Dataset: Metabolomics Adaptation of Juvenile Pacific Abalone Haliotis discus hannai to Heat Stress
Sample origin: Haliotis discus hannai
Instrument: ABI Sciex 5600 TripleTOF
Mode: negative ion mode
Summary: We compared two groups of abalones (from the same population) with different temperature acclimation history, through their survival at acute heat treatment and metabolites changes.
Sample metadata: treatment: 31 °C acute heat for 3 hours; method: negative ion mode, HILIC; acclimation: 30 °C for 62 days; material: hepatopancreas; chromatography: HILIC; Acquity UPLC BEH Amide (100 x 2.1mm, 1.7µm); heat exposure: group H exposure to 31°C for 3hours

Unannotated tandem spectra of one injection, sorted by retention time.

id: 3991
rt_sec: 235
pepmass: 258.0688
productMz: [45.994,59.018,60.019,61.016,61.985,72.010,82.026,83.049,88.042,94.982,100.038,122.978,137.021,160.020]
I: [285,333,285,285,285,333,285,285,285,333,333,999,333,333]

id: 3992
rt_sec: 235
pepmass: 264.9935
productMz: [41.999,45.995,59.016,85.029,91.034,96.960,135.033,161.953,176.051,182.923,183.047,190.079,192.049,217.044]
I: [666,285,666,666,333,666,333,333,333,999,333,333,333,333]

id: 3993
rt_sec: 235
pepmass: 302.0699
productMz: [59.015,61.986,78.918,80.915,96.960,108.036,109.029,115.030,131.998,135.058,140.983,144.032,156.940,222.100]
I: [134,536,536,999,134,115,134,115,115,115,115,115,115,134]

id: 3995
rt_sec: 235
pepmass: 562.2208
productMz: [61.985,101.027,102.054,103.011,113.042,122.974,124.008,124.991,167.012,182.054,239.997,419.955,479.896,500.206]
I: [206,88,88,88,88,103,103,88,999,103,103,206,103,103]

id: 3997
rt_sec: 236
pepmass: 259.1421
productMz: [61.989,71.010,89.024,96.960,114.974,115.086,116.075,128.036,138.976,155.121,183.125,198.989,223.163,223.799]
I: [333,333,333,666,333,333,999,999,666,333,333,333,333,333]

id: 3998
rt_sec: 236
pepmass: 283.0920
productMz: [61.989]
I: [999]

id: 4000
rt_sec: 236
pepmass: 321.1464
productMz: [41.996,59.010,61.988,72.993,79.956,80.916,85.026,97.037,100.004,115.022,123.024,178.968,187.075,219.009]
I: [500,428,999,999,428,428,428,428,428,428,428,500,999,500]

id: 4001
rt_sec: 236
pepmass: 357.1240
productMz: [59.011,61.989,73.016,88.038,109.070,115.025,116.006,135.970,169.061,182.052,187.061,192.952,212.986,217.083]
I: [999,749,214,214,214,214,214,500,500,250,250,250,250,250]

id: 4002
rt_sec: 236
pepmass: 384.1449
productMz: [61.991,75.011,78.920,79.958,80.916,88.039,99.007,122.971,124.011,163.026,182.052,220.006,322.204,340.109]
I: [999,115,49,49,49,49,115,58,58,58,58,58,58,115]

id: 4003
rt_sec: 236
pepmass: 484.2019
productMz: [61.988,62.922,75.009,95.050,116.935,118.058,122.978,133.048,144.066,167.003,168.083,182.048,185.115,282.012]
I: [999,80,80,80,80,80,93,80,80,93,80,80,93,93]

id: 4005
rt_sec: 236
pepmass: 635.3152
productMz: [79.955,80.966,115.040,127.049,152.992,167.012,182.048,183.049,188.853,224.066,249.026,268.129,486.234,591.294]
I: [61,52,52,52,122,52,999,245,52,52,52,52,61,61]

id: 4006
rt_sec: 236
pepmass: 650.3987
productMz: [59.018,61.991,122.978,152.993,155.020,167.013,182.050,184.058,200.051,231.145,239.999,570.223,576.290,635.273]
I: [250,214,250,214,214,500,999,214,214,214,214,250,250,500]
